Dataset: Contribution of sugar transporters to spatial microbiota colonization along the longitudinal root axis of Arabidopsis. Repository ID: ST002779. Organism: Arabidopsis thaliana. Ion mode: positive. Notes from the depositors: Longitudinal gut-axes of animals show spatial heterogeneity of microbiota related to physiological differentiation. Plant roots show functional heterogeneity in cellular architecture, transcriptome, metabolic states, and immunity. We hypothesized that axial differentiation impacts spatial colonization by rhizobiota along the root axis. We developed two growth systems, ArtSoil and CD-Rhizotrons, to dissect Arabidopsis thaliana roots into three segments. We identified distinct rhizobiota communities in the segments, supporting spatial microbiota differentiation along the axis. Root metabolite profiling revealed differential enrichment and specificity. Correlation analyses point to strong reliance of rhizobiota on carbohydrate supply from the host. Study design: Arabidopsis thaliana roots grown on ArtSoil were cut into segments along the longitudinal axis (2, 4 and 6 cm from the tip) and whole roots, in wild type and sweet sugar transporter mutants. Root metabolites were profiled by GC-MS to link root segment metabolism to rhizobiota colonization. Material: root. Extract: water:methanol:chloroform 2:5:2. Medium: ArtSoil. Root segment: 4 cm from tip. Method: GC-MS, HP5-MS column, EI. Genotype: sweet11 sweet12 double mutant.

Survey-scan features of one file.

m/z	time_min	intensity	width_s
325.0	24.69	2.8e4	4
73.1	25.84	1.5e5	4
147.1	25.84	2.2e5	4
267.0	25.84	4.0e4	4
415.1	25.84	3.2e4	4
371.1	25.84	1.9e4	4
265.0	25.84	1.9e4	4
221.1	25.85	3.7e5	4
355.1	25.85	3.4e5	4
281.0	25.85	2.6e5	4
295.1	25.85	1.3e5	4
503.2	25.85	8.6e4	4
341.0	25.85	8.4e4	4
401.0	25.85	3.0e4	4
327.0	25.85	2.7e4	4
429.1	25.85	2.4e5	4
505.2	25.85	3.3e4	4
279.1	25.85	2.1e4	4
325.0	25.85	1.8e4	4
369.1	25.85	7.4e4	4
